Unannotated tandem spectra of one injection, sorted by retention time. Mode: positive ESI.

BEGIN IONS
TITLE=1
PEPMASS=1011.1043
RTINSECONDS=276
464.281 100
522.285 74
482.292 42
465.285 30
523.291 23
500.303 18
483.296 13
462.265 12
480.277 10
498.290 10
END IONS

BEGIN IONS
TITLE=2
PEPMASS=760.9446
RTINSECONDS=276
464.281 100
522.285 53
465.284 30
504.274 23
486.264 19
482.293 14
523.287 13
184.076 12
466.284 10
462.267 8
END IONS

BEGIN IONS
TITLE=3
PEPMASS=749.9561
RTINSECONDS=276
464.281 100
465.285 30
482.291 11
466.283 9
339.266 5
483.296 4
END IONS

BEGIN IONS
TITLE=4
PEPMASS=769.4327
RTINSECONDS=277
464.281 100
522.285 35
465.285 29
504.276 12
486.265 9
466.286 9
482.289 8
523.289 8
502.230 8
339.267 6
END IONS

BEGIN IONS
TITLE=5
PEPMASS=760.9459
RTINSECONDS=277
464.281 100
522.285 50
465.284 32
504.277 22
486.263 18
184.076 17
523.289 15
482.293 15
462.269 9
466.284 8
END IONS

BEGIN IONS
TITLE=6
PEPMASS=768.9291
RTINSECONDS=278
464.281 100
465.287 32
522.286 22
504.277 11
466.284 10
482.294 9
486.266 7
462.270 6
523.285 4
502.236 4
END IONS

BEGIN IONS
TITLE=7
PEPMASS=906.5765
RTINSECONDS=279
464.280 100
465.284 29
482.292 14
500.302 10
466.283 8
483.296 5
339.268 4
END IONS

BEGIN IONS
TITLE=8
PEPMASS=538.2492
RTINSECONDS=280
538.252 100
520.235 17
502.228 10
521.240 7
148.004 6
413.268 5
184.072 3
522.237 3
253.199 2
485.253 2
END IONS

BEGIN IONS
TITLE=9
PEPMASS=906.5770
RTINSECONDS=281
464.280 100
465.284 28
482.292 13
466.283 9
500.302 8
339.266 6
END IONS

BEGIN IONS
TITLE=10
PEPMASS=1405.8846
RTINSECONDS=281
500.304 100
464.279 41
482.292 39
999.604 34
501.306 31
1000.609 20
465.286 16
483.293 13
1001.609 10
502.301 9
END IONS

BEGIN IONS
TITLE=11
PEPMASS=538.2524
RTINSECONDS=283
538.253 100
520.240 20
502.237 10
521.244 9
503.237 7
184.072 7
459.312 6
148.006 6
502.184 4
522.224 3
END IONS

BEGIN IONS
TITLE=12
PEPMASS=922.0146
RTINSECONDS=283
922.015 100
464.282 95
465.285 23
339.271 8
482.294 6
466.273 5
465.239 5
500.293 5
END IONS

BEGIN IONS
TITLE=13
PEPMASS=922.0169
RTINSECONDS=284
922.013 100
464.279 22
465.286 7
466.277 4
789.996 4
462.277 3
482.295 3
339.269 3
184.075 3
464.177 2
END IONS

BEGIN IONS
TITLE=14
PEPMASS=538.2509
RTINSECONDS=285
538.247 100
520.238 21
184.075 16
502.228 14
521.243 13
166.053 7
503.235 7
148.005 7
459.306 6
484.255 5
END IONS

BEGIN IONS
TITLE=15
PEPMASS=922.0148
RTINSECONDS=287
922.011 100
464.284 14
462.258 4
466.283 4
465.274 3
184.080 3
480.268 3
401.292 2
464.182 2
500.312 2
END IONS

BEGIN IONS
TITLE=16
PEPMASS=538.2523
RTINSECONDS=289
184.074 100
538.250 51
520.238 12
148.006 10
502.232 6
484.242 5
END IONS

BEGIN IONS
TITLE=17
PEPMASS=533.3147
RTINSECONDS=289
399.324 100
184.075 85
381.313 40
400.328 35
253.196 13
382.317 12
145.103 10
213.166 10
417.337 10
227.182 9
END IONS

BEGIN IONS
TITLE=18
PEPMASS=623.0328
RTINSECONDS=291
623.031 100
540.004 93
477.987 39
558.018 33
393.970 23
475.996 23
455.987 18
415.972 16
413.973 14
541.010 13
END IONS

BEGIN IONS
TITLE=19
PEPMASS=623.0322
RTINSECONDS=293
540.005 100
623.032 97
477.990 39
558.018 32
393.970 22
455.990 20
475.995 20
401.264 19
415.970 14
245.077 13
END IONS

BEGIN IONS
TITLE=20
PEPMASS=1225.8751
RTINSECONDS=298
373.272 100
817.583 49
355.261 43
818.586 26
374.275 26
799.573 12
356.264 11
391.282 9
819.589 7
800.576 6
END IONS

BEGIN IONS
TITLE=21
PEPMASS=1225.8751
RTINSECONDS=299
373.272 100
355.262 45
374.275 25
817.584 20
818.586 11
356.266 11
391.282 8
799.570 7
END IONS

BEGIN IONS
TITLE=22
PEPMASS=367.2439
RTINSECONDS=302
367.240 100
105.069 11
95.089 10
144.106 9
253.199 7
199.151 7
141.071 7
298.204 6
365.240 6
365.206 6
END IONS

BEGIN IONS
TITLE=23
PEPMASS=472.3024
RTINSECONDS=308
472.301 100
184.073 29
355.261 23
203.179 17
397.266 15
454.281 11
189.166 11
431.262 11
398.268 11
145.108 10
END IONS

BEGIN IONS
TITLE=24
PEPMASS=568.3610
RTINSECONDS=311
184.076 100
453.326 33
471.341 29
489.348 23
104.110 12
472.356 11
454.346 8
472.314 7
489.289 5
490.356 5
END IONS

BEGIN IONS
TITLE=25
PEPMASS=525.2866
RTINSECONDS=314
427.315 100
148.006 86
428.320 57
184.071 48
445.334 44
486.262 38
409.313 30
397.276 15
175.149 14
446.335 11
END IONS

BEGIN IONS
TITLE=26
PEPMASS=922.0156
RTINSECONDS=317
922.017 100
528.273 17
506.288 15
381.310 11
184.078 9
373.273 8
488.270 8
109.100 7
466.300 6
529.285 6
END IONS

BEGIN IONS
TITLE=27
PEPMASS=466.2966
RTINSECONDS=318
184.075 100
126.024 34
466.297 17
341.280 17
323.270 15
177.130 15
149.135 14
135.118 11
208.065 11
159.120 9
END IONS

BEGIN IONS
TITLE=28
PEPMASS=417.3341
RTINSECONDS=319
363.304 100
381.307 94
255.212 85
213.165 81
364.307 66
269.193 55
417.332 51
253.196 49
219.173 47
109.103 45
END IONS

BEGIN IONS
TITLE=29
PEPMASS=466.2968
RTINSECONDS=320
184.076 100
126.024 75
323.273 34
341.280 33
397.309 33
466.294 25
121.102 24
135.119 24
149.135 24
189.166 24
END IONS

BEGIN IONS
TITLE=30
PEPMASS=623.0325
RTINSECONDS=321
540.007 100
623.031 88
477.989 43
558.017 40
393.972 25
475.991 22
455.984 19
413.978 17
415.973 14
331.954 13
END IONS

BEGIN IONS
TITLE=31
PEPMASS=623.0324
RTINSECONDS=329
623.033 100
540.005 92
477.989 36
558.017 30
475.993 25
393.973 23
455.984 22
331.955 16
415.977 15
413.975 13
END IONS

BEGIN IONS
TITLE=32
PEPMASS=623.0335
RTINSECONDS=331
540.007 100
623.033 92
477.989 41
558.013 26
393.971 23
475.991 20
455.985 17
415.971 14
331.953 13
413.975 11
END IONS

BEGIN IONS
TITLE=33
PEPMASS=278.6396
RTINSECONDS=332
184.075 100
216.978 24
104.103 21
228.969 20
149.013 18
240.093 17
258.047 14
190.956 11
198.973 11
254.992 10
END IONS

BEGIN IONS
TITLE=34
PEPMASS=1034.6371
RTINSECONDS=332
518.324 100
519.331 35
184.074 33
516.306 25
383.330 18
104.111 15
401.344 13
481.299 13
462.270 13
463.288 12
END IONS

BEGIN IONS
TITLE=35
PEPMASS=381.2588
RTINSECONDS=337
381.260 100
184.075 64
365.318 13
159.119 11
105.073 9
199.152 9
145.102 8
365.275 7
114.073 7
203.180 6
END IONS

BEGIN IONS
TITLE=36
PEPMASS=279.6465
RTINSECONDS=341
184.072 100
240.100 80
125.002 28
181.028 18
216.979 17
104.108 15
149.022 10
241.105 9
258.041 8
167.022 8
END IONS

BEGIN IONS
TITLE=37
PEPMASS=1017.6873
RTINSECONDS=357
184.074 100
496.337 50
522.352 39
497.340 14
523.357 11
104.111 10
518.322 8
185.078 6
1017.698 5
520.333 5
END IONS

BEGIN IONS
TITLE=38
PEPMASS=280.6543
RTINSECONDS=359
184.076 100
240.098 29
184.052 20
149.013 20
190.964 17
216.981 16
185.075 14
181.027 13
124.999 12
104.110 12
END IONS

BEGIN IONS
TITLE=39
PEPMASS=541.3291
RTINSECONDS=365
485.261 100
104.110 31
146.983 12
339.287 10
486.263 7
184.073 7
483.244 4
END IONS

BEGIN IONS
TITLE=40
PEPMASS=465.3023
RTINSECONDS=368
292.302 100
215.182 84
147.119 65
184.076 64
327.282 62
203.182 60
135.122 57
161.136 55
465.308 53
189.163 48
END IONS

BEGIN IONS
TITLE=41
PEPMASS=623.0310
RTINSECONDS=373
540.006 100
623.035 99
477.991 38
558.017 35
184.074 31
393.966 25
475.990 23
415.970 20
455.987 19
413.973 15
END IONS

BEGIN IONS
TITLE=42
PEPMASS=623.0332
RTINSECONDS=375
623.031 100
540.002 91
184.075 64
477.986 39
558.012 27
393.970 24
475.995 24
455.989 20
415.975 14
331.954 12
END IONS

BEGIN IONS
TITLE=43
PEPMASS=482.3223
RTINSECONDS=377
341.303 100
184.072 19
342.302 18
310.317 8
285.277 8
267.267 5
339.289 5
342.260 4
308.292 4
END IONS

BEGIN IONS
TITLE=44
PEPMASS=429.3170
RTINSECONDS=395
429.315 100
184.076 11
185.079 2
261.141 2
109.110 2
427.332 2
317.265 2
339.226 2
241.194 2
208.098 1
END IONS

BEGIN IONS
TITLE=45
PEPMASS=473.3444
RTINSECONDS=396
473.343 100
184.074 26
471.338 8
125.004 5
379.290 5
171.117 3
295.244 3
397.310 3
213.160 2
445.247 2
END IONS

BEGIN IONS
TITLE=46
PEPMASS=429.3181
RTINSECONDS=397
184.074 100
429.321 85
376.198 36
185.081 14
230.131 12
215.119 10
198.148 9
415.236 9
339.226 8
133.107 8
END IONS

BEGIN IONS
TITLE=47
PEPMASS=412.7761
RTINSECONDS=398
337.207 100
184.074 56
339.218 27
319.191 23
163.013 21
338.206 21
360.216 13
357.227 13
355.221 11
338.173 8
END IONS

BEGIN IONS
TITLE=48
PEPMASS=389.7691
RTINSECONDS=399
184.074 100
237.161 31
168.141 13
194.156 6
238.167 6
255.172 6
186.148 5
184.034 4
END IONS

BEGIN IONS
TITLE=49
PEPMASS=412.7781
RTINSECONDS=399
337.205 100
184.073 37
338.206 22
163.017 17
359.240 15
339.222 14
319.194 14
148.066 11
340.238 9
125.002 9
END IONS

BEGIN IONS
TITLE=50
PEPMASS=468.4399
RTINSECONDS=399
368.349 100
311.292 74
468.439 38
184.075 32
369.346 28
102.096 20
328.322 17
312.296 14
294.316 6
412.372 5
END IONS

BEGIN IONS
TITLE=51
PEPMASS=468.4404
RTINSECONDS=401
368.351 100
311.288 72
184.075 58
468.441 44
369.353 32
102.095 23
328.324 20
312.300 17
368.282 12
294.319 11
END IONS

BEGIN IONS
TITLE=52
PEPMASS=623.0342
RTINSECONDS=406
540.008 100
623.035 92
477.975 39
184.076 32
283.021 23
475.990 22
455.987 22
558.015 22
341.304 17
393.972 16
END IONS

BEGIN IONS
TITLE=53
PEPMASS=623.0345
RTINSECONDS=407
623.033 100
540.006 92
558.014 34
477.986 30
455.989 26
393.969 25
475.985 18
331.954 13
413.985 12
341.299 12
END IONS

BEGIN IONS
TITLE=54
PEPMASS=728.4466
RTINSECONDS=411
545.375 100
184.075 75
669.376 63
728.445 37
146.983 30
546.385 24
547.393 21
421.234 19
289.144 15
670.371 15
END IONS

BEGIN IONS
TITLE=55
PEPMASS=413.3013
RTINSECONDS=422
337.201 100
277.216 78
413.302 44
163.019 40
184.074 38
161.097 29
163.115 25
355.220 23
175.111 23
367.300 20
END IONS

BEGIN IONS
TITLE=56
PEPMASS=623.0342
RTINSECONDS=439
540.007 100
623.035 97
477.989 51
558.016 32
475.995 24
393.975 22
455.988 20
415.971 17
351.957 13
413.982 12
END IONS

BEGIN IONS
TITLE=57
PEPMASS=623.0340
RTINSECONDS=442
540.004 100
623.029 82
477.990 40
558.016 39
475.986 24
393.970 23
455.992 22
413.982 18
331.954 16
415.972 15
END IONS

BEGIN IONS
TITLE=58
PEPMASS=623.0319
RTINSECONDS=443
540.006 100
623.033 82
477.983 29
558.019 29
475.992 23
455.985 20
393.975 17
413.973 14
415.972 13
540.995 12
END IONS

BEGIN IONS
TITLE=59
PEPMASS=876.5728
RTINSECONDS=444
184.073 100
146.983 51
808.570 46
625.521 35
749.508 32
809.579 27
750.508 18
185.085 9
626.488 9
810.575 9
END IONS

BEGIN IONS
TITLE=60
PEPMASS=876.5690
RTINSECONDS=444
184.075 100
808.581 39
749.508 32
146.984 27
809.581 26
625.514 19
750.510 14
626.522 12
808.497 8
185.070 8
END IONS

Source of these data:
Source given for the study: animalia
Acquired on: maXis
Preparation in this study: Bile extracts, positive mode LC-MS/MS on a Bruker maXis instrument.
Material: bile
Method: positive mode LC-MS/MS, maXis
Dataset: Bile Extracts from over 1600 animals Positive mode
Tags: Bile Acids, Animals, Bile Salts
